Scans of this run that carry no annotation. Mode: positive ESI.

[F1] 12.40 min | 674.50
{664.3088[100] 665.3107[49] 651.3323[21] 666.3165[17] 667.3424[17] 668.3468[16] 657.2399[13] 651.2624[12] 669.3207[12] 488.2748[11] 429.0913[11] 529.2178[11] 652.3419[11] 654.2792[10] 464.2873[10] 671.3315[10] 661.2931[10] 656.3070[10]}

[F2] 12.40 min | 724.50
{721.2170[100] 703.2048[73] 718.4551[66] 719.3383[52] 715.3635[51] 722.3557[47] 711.3690[47] 701.2354[47] 706.2495[47] 705.2321[45] 722.1990[44] 707.4498[43] 702.2504[43] 721.4073[40] 707.2844[37] 713.3556[35] 499.1137[35] 714.4211[35]}

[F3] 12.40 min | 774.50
{758.2366[100] 759.5775[74] 763.4253[69] 760.2130[67] 772.4034[67] 759.3980[62] 761.2286[59] 766.4493[57] 762.2202[57] 757.3444[55] 760.3455[52] 758.4106[52] 767.0786[50] 768.2386[48] 758.5754[47] 765.3641[47] 756.5198[47] 184.0748[45]}

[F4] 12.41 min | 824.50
{818.7440[100] 812.7977[63] 814.4163[63] 813.4377[57] 811.3828[49] 811.0187[49] 804.5070[44] 807.1273[44] 813.3818[42] 802.4218[42] 815.4208[38] 813.2613[38] 439.2504[36] 712.3521[36] 805.1340[34] 818.0527[34] 803.2791[34] 812.5066[34]}

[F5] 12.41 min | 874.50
{857.4712[100] 851.4181[83] 849.4235[76] 853.0944[73] 853.8658[62] 856.4498[62] 866.5175[61] 859.3406[60] 867.4626[59] 862.4504[58] 861.2240[56] 865.9774[54] 853.4901[52] 872.4738[50] 869.4084[50] 862.9771[50] 846.1190[49] 859.7119[48]}

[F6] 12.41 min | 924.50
{911.4236[100] 910.4926[85] 903.3993[74] 911.5380[65] 920.5251[63] 916.4158[61] 909.4719[58] 913.5629[56] 898.5505[54] 901.4662[53] 912.8564[51] 911.7229[49] 905.3688[49] 922.4861[43] 918.7120[42] 922.2859[39] 915.4604[39] 911.9441[39]}

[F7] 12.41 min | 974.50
{957.5152[100] 968.9296[95] 967.8690[93] 972.8054[91] 958.1141[88] 963.0871[88] 969.2499[87] 959.9307[86] 971.6642[84] 957.3842[81] 971.3859[80] 972.8825[79] 963.8177[79] 972.3547[75] 962.8080[74] 971.5482[73] 970.4454[72] 951.6498[72]}

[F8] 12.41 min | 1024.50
{1011.8832[100] 1019.5156[93] 1007.4874[92] 1005.9886[82] 1008.6308[80] 1016.2963[70] 1010.1683[70] 1016.9232[64] 994.0359[64] 1009.1196[62] 1015.6201[62] 657.2416[62] 1006.8023[60] 1016.6295[58] 1009.6678[58] 1022.0463[56] 1015.9150[56] 1020.9660[55]}

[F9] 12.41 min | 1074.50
{657.2327[100] 1069.6453[89] 1069.5441[86] 1063.5642[86] 1058.9598[79] 1052.6572[77] 366.1430[75] 1070.4847[73] 1058.5460[73] 1051.4874[72] 1056.6338[70] 1071.5748[69] 1058.0229[68] 1059.7673[68] 1052.3318[68] 1065.8409[64] 1061.0623[63] 274.0955[61]}

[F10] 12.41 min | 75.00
{59.0494[100] 61.0403[18] 69.0460[17] 60.0513[14] 53.0021[13] 60.0827[12] 55.0545[10] 56.0551[9] 70.0667[6] 58.0249[5] 70.0461[5] 54.0023[5] 50.0158[4] 65.0406[4] 61.0283[4] 58.0677[4] 51.0244[3] 73.0869[3]}

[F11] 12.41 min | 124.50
{58.0651[100] 118.0861[99] 59.0483[53] 65.0366[42] 77.0386[33] 73.0650[22] 59.0714[21] 55.0543[20] 121.0270[18] 72.0789[17] 109.0103[16] 114.0893[16] 91.0520[15] 119.0858[14] 84.0422[13] 107.0764[11] 78.0330[10] 106.0630[10]}

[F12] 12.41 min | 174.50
{149.0219[100] 163.0381[79] 135.0435[44] 84.9574[40] 152.0585[39] 163.1294[36] 135.1100[34] 170.0984[34] 167.1086[34] 162.1072[32] 130.0676[30] 112.8942[28] 165.0826[27] 133.0649[25] 160.0934[24] 121.0284[23] 158.0966[22] 89.0615[22]}

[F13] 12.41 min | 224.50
{149.0224[100] 205.1569[67] 208.1686[46] 129.0690[35] 179.1436[33] 219.1696[33] 209.1677[32] 159.0651[32] 177.1227[32] 220.1772[31] 81.0691[28] 214.1786[26] 213.1481[26] 217.1106[26] 55.0530[25] 165.0526[25] 155.0733[24] 180.1730[24]}

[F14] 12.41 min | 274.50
{149.0235[100] 150.0259[13] 205.0862[7] 266.1736[4] 262.2388[4] 151.0784[4] 121.0299[4] 57.0709[3] 263.1233[3] 270.2805[2] 191.0842[2] 259.1275[2] 133.0893[2] 267.1338[2] 233.1467[2] 151.0250[2] 253.1848[2] 201.0473[2]}

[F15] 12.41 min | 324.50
{314.2348[100] 314.1505[93] 296.1411[62] 315.1497[39] 219.1747[36] 229.1023[27] 305.1500[26] 275.0985[23] 287.1316[22] 85.0284[22] 315.2361[21] 255.1169[20] 112.8950[20] 227.1188[20] 241.0981[20] 317.1183[20] 310.2306[19] 220.1815[19]}

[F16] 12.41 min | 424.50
{414.3033[100] 413.1360[82] 409.1985[77] 175.1319[63] 412.2824[49] 415.3176[46] 221.0839[43] 207.0339[41] 295.1084[40] 407.1819[33] 233.1761[32] 420.2328[31] 410.2018[30] 385.2086[28] 59.0486[27] 203.1774[26] 415.2599[26] 411.1972[25]}

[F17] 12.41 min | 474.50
{463.2662[100] 445.1172[62] 429.0954[51] 341.0146[50] 453.1984[37] 459.1688[34] 446.1189[34] 342.0239[32] 221.0822[31] 147.0653[30] 369.1176[30] 431.0874[29] 430.0904[27] 447.1177[25] 465.2694[24] 207.0302[23] 412.2880[23] 469.2225[22]}

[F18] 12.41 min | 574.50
{357.2813[100] 389.2690[80] 353.2495[45] 557.2469[32] 371.2617[28] 407.2786[24] 358.2863[22] 551.2991[18] 390.2752[17] 552.2647[16] 569.2786[16] 329.2521[15] 558.2848[14] 557.3876[13] 564.3834[11] 553.2268[11] 343.2634[11] 517.2403[11]}

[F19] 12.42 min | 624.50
{621.2662[100] 414.3024[65] 610.1823[61] 611.1812[48] 432.3127[44] 355.0746[43] 389.2735[42] 605.2924[41] 390.2712[40] 607.2949[37] 622.2780[37] 608.3024[33] 415.3029[26] 612.1884[22] 356.0728[21] 353.2508[21] 450.3234[21] 606.2894[19]}

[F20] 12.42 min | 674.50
{664.3011[100] 665.3117[46] 666.3126[28] 429.0813[27] 659.2236[24] 662.2723[22] 667.3354[17] 670.3420[17] 657.2952[16] 431.0852[16] 652.3467[15] 668.3488[13] 651.2567[13] 655.3206[13] 355.0732[12] 671.2008[12] 464.2844[12] 662.2363[12]}

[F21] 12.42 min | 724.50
{722.2159[100] 711.3679[79] 699.7735[76] 705.2002[74] 718.3488[72] 709.3560[72] 703.2091[71] 721.2116[55] 709.1261[54] 708.3657[54] 714.3547[52] 706.2766[52] 710.3851[52] 716.3570[49] 499.1110[48] 719.3547[47] 713.4407[47] 704.2540[47]}

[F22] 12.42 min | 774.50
{758.5519[100] 766.4220[62] 760.2136[60] 761.2316[60] 770.3986[54] 759.2637[52] 769.3976[47] 762.2150[42] 767.3683[42] 758.2162[42] 762.4136[40] 763.4366[40] 772.2779[39] 764.3907[38] 742.3626[38] 759.2071[36] 771.9404[35] 754.4250[35]}

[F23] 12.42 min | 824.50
{813.4173[100] 809.3436[73] 818.2089[45] 819.4050[44] 804.8082[43] 802.4417[42] 120.0809[42] 818.6798[41] 808.7623[41] 816.3676[41] 815.5435[41] 159.0931[40] 814.4205[38] 762.9145[37] 819.7845[37] 820.4503[37] 129.1008[36] 824.4938[35]}

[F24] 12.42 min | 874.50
{857.4509[100] 852.4532[76] 855.9824[69] 859.6961[59] 870.3104[56] 851.4583[52] 861.8940[51] 861.3053[50] 864.2679[49] 856.4543[47] 853.4907[47] 869.4534[44] 855.0894[44] 859.4425[44] 159.0905[41] 860.6996[41] 858.7026[39] 841.3497[38]}

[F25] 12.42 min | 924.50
{911.4675[100] 913.3953[77] 915.1420[70] 902.2096[64] 911.3500[61] 913.5331[55] 910.1428[54] 909.0228[50] 920.7486[50] 914.0093[47] 912.6718[46] 908.7282[46] 913.7502[46] 904.2914[46] 887.4517[45] 762.2873[45] 916.6512[44] 908.0604[43]}

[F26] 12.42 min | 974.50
{957.5302[100] 972.7822[80] 947.9307[77] 963.3734[74] 965.5178[72] 957.8098[70] 959.4535[68] 960.2178[65] 956.1695[63] 967.1379[61] 962.3870[61] 951.4918[59] 957.3682[57] 963.6694[54] 963.0878[54] 969.9348[52] 957.9833[52] 969.0814[48]}

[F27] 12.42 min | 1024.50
{1009.6017[100] 1008.9741[94] 1017.2051[89] 1016.0873[83] 1011.5460[82] 1008.5229[82] 1018.5266[78] 1019.5596[76] 1015.4141[76] 1018.8905[74] 1013.6675[73] 1012.6128[73] 1007.6439[73] 1005.5188[73] 1012.1263[71] 1014.6104[71] 1004.4147[71] 1010.5346[67]}

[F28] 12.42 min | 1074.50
{1064.5166[100] 1055.5004[72] 1051.9799[70] 1069.5935[62] 1059.3153[62] 1057.2567[60] 1063.0267[56] 1065.2506[56] 1050.9608[55] 1072.6205[54] 1060.4976[54] 1053.8853[51] 1058.1600[51] 1068.4015[50] 204.0889[49] 1050.5551[48] 1057.8752[48] 1050.7070[48]}

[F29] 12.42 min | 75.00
{59.0503[100] 69.0450[24] 53.0027[15] 61.0356[12] 55.0312[12] 60.0515[10] 70.0645[6] 72.0836[6] 51.0237[4] 50.0147[4] 58.9959[4] 72.0440[3] 58.0301[3] 53.0378[3] 56.0485[2] 55.0549[2] 52.0337[2] 60.0796[2]}

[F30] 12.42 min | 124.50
{118.0849[100] 58.0645[44] 59.0479[24] 121.0283[14] 65.0371[13] 73.0634[11] 114.0912[10] 59.0731[10] 117.0725[9] 84.9564[8] 79.0539[8] 93.0545[8] 91.0522[8] 109.0082[8] 115.0510[7] 80.0490[7] 70.0655[6] 103.0531[6]}

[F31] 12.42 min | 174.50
{149.0236[100] 163.0393[50] 135.0409[49] 84.9581[30] 162.1158[27] 117.0797[26] 135.0968[25] 167.9918[25] 130.0813[24] 170.0919[24] 81.0686[23] 105.0685[21] 131.0842[19] 145.0641[19] 79.0520[18] 91.0518[18] 124.0908[18] 134.0590[18]}

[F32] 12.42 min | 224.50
{205.1573[100] 149.0213[89] 180.1729[40] 95.0849[38] 214.1748[37] 208.1683[34] 161.1319[34] 167.9943[34] 220.1794[33] 165.0525[29] 203.0585[29] 159.0632[27] 69.0685[26] 217.1036[26] 133.1016[25] 55.0534[24] 219.1756[24] 129.0749[23]}

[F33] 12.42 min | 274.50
{149.0246[100] 150.0278[13] 151.0788[5] 205.0873[5] 262.2396[3] 266.1767[3] 121.0291[3] 201.0497[3] 161.0948[3] 237.1143[3] 203.1066[2] 239.1549[2] 215.1796[2] 255.1694[2] 113.0592[2] 251.1750[2] 226.1823[2] 270.2836[2]}

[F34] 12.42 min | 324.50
{314.2322[100] 314.1475[92] 219.1740[50] 296.1366[42] 112.8955[34] 315.1310[31] 268.1441[29] 306.2597[28] 319.1267[27] 297.1324[25] 197.9242[24] 285.1189[23] 315.2304[23] 275.1034[23] 291.1184[23] 85.0270[22] 316.2425[22] 229.0970[22]}

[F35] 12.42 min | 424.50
{414.3054[100] 409.2003[98] 175.1330[75] 117.0903[69] 411.2198[64] 207.0330[64] 413.2548[58] 413.1322[57] 386.1989[53] 407.1840[53] 112.8962[50] 295.1012[50] 221.0833[47] 369.1197[44] 415.2518[41] 412.3393[41] 410.2037[41] 59.0502[39]}

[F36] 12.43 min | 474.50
{463.2638[100] 445.1210[54] 341.0198[43] 429.0901[33] 465.2730[29] 464.2707[29] 453.1935[28] 447.1168[24] 369.1239[24] 466.3201[23] 221.0805[21] 412.2893[20] 430.2956[20] 446.1248[20] 451.1905[20] 147.0658[19] 462.2726[18] 281.0526[18]}

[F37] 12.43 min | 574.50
{357.2756[100] 389.2659[91] 353.2468[41] 371.2561[34] 551.2582[31] 407.2751[26] 358.2805[26] 558.2372[25] 557.2335[24] 553.2610[20] 390.2698[18] 572.2790[16] 563.3086[16] 373.2768[15] 567.3083[14] 375.2894[14] 339.2639[14] 355.2609[14]}

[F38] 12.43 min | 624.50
{621.2631[100] 610.1770[73] 607.2833[65] 414.2975[62] 611.1750[49] 605.2803[47] 389.2671[44] 432.3083[43] 355.0696[30] 608.2988[30] 390.2668[30] 622.2672[29] 415.3097[24] 612.1895[23] 608.1354[20] 619.4858[20] 601.3399[20] 356.0698[19]}

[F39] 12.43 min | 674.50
{664.3123[100] 665.3091[55] 667.3379[28] 666.3144[25] 651.3379[21] 429.0840[20] 659.2300[18] 655.3188[18] 657.2515[17] 653.3298[16] 668.3719[15] 663.2795[15] 430.0858[13] 488.2781[13] 529.2177[13] 662.3467[13] 489.2588[12] 656.3523[12]}

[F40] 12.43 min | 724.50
{699.7795[100] 705.3782[86] 721.1949[81] 708.4348[80] 716.4087[78] 703.2082[68] 714.3287[66] 712.3801[64] 644.2532[59] 704.2500[59] 722.4449[55] 717.3038[55] 705.2318[52] 700.2971[50] 703.2776[46] 706.3503[45] 701.1789[45] 704.4406[43]}

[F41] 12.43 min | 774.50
{758.5751[100] 758.2290[90] 763.8814[75] 752.3092[67] 760.2114[62] 759.2242[59] 769.3827[57] 771.4102[57] 765.4639[51] 753.3300[51] 445.0900[47] 760.2861[46] 753.3658[46] 757.4031[46] 765.3702[41] 759.3848[41] 769.8266[41] 768.7142[41]}

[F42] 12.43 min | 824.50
{821.4067[100] 818.7130[98] 813.6837[85] 788.4127[70] 795.4541[70] 802.4352[61] 807.5282[59] 805.3802[59] 813.1917[55] 813.4122[52] 810.8738[52] 817.4067[48] 810.1386[47] 809.1421[47] 159.0922[46] 756.9079[46] 814.1058[45] 808.6716[45]}

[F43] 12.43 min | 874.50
{857.4390[100] 856.2992[77] 872.4302[67] 858.4334[67] 857.9572[59] 859.1985[58] 856.9813[58] 853.4496[57] 857.7963[55] 159.0912[53] 867.5649[51] 704.3888[50] 861.4359[49] 864.9371[49] 859.4480[49] 787.4078[45] 787.6639[45] 854.3484[45]}

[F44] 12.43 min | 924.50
{911.5869[100] 913.7330[86] 917.3930[79] 914.5310[75] 911.4468[72] 912.4814[70] 908.5595[70] 905.4836[67] 910.8375[65] 866.3722[63] 910.1417[63] 912.1260[61] 913.0336[61] 919.8300[58] 907.2661[58] 906.2587[58] 922.3657[56] 912.8245[56]}

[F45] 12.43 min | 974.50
{951.3826[100] 970.5359[87] 957.5245[84] 959.2684[80] 954.2464[80] 954.0948[73] 962.9390[72] 971.5258[70] 965.4104[70] 963.5113[66] 972.6242[64] 952.2882[63] 972.1866[62] 960.1932[61] 969.0308[57] 964.3674[57] 956.9583[57] 957.2332[56]}

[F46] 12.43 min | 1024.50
{1009.4689[100] 1006.4037[79] 1017.6109[70] 1011.6694[64] 1013.5843[62] 1008.9177[62] 1003.5472[58] 1007.8589[57] 1004.2880[55] 1015.8975[52] 1011.4797[52] 1004.4901[52] 1006.1315[52] 1014.4905[50] 1020.5161[50] 1008.0441[50] 1008.5627[48] 657.2148[46]}

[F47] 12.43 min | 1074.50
{1060.2714[100] 1068.5267[96] 1052.4498[90] 1069.2366[88] 1066.4550[83] 1053.5171[78] 1061.6632[78] 1052.2925[68] 657.2354[65] 1059.6630[63] 1060.5339[63] 1050.7699[63] 1055.5353[63] 1055.7617[61] 1052.7311[61] 1058.6632[59]}

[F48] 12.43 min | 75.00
{59.0492[100] 69.0431[19] 61.0385[16] 60.0810[11] 60.0476[10] 53.0021[10] 72.0814[7] 58.0530[5] 62.0187[5] 73.0683[4] 51.0217[4] 67.0543[4] 58.0649[2] 53.0409[2] 65.0389[2] 68.0496[1] 55.0539[1]}

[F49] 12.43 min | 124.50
{118.0854[100] 58.0643[62] 59.0489[53] 59.0716[37] 73.0663[32] 72.0808[30] 119.0896[20] 65.0369[20] 121.0317[19] 70.0639[18] 55.0522[16] 61.0373[15] 106.0665[15] 57.0676[14] 100.0758[13] 93.0536[13] 103.0573[13] 78.0331[12]}

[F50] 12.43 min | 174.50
{149.0250[100] 135.0448[72] 163.0410[50] 130.0631[47] 170.1000[43] 172.1074[41] 162.1195[38] 93.0698[38] 91.0563[37] 150.0244[37] 107.0502[33] 121.0964[32] 155.0975[31] 84.9601[29] 131.0827[28] 163.1272[28] 55.0538[25] 114.9601[24]}

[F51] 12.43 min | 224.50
{149.0227[100] 205.1572[79] 95.0855[47] 217.1074[42] 165.0576[36] 208.1691[35] 159.0665[27] 81.0694[26] 167.9933[25] 197.1527[24] 219.1737[23] 73.0645[22] 180.1738[22] 91.0544[20] 55.0537[19] 161.1319[19] 67.0548[18] 135.1172[18]}

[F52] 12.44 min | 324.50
{219.1720[100] 314.1487[80] 296.1373[50] 314.2301[50] 315.1478[41] 112.8937[38] 229.1003[36] 291.1228[35] 297.1370[34] 305.1794[33] 315.2251[31] 316.2472[30] 307.1251[29] 275.0996[24] 257.1594[21] 299.1394[21] 241.0888[21] 320.2914[21]}

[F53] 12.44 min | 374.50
{359.1630[100] 355.2630[93] 149.0247[90] 371.2311[84] 257.0762[79] 369.2050[73] 358.2682[71] 353.2401[57] 367.1935[42] 368.2018[42] 366.2905[42] 356.2993[42] 351.1555[38] 355.0729[37] 356.0729[35] 129.0554[35] 112.8945[32] 337.2430[31]}

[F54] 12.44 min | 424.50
{412.2827[100] 409.1937[80] 414.3004[78] 295.1044[61] 413.1273[57] 415.3131[56] 413.2835[49] 175.1329[42] 117.0906[42] 112.8940[39] 221.0853[37] 133.0930[33] 407.2963[30] 185.1154[29] 422.2732[28] 410.1939[28] 401.2070[26] 341.0243[25]}

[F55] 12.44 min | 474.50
{463.2642[100] 430.2920[77] 412.2833[74] 429.0862[70] 341.0171[58] 466.3144[49] 445.1198[49] 342.0158[30] 464.2772[29] 459.1736[28] 431.2915[26] 446.1234[25] 369.1237[24] 413.2877[24] 430.0909[23] 281.0511[23] 337.2537[23] 453.1974[23]}

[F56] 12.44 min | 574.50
{357.2753[100] 389.2679[88] 353.2456[45] 557.2350[37] 371.2582[34] 358.2773[25] 407.2762[17] 335.2403[17] 563.2716[17] 559.1569[16] 553.2585[16] 561.2853[15] 517.2404[14] 375.2912[14] 558.2502[13] 390.2677[13] 533.3156[13] 343.2594[12]}

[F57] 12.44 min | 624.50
{621.2688[100] 610.1785[87] 607.2893[64] 414.3011[54] 622.2666[51] 432.3122[49] 389.2694[47] 608.1324[44] 355.0674[43] 605.2816[42] 611.1741[39] 606.2943[38] 390.2733[36] 608.3160[35] 415.3068[29] 612.1855[27] 450.3195[27] 600.3335[25]}

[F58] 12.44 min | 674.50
{664.3077[100] 665.3152[45] 667.3334[28] 666.3122[22] 651.3298[20] 657.2458[18] 488.2762[17] 659.2258[14] 667.2123[12] 660.2347[12] 663.3104[11] 341.0178[11] 669.3433[11] 653.3599[10] 647.2277[10] 429.0926[10] 650.3380[10] 464.2844[10]}

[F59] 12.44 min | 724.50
{703.2011[100] 714.3192[79] 721.2336[72] 710.3024[63] 716.3962[56] 706.3783[55] 715.3466[49] 709.4050[48] 701.2261[47] 703.2927[45] 721.3657[43] 713.3344[43] 702.2503[43] 705.2444[43] 704.2072[41] 643.2396[41] 717.1760[37] 516.0905[36]}

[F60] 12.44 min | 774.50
{762.4353[100] 759.2177[83] 761.2181[73] 769.4122[72] 764.4167[61] 761.3717[58] 184.0721[56] 752.3298[53] 753.3067[52] 766.3839[51] 768.2344[49] 756.4543[49] 763.3973[47] 770.4130[45] 758.2164[45] 755.4814[45] 758.3636[45] 733.3705[44]}

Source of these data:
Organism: Homo sapiens
Acquired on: TripleTOF 5600+
Clinical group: NASH without carcinoma
Material: serum
Method: SWATH positive mode
Project: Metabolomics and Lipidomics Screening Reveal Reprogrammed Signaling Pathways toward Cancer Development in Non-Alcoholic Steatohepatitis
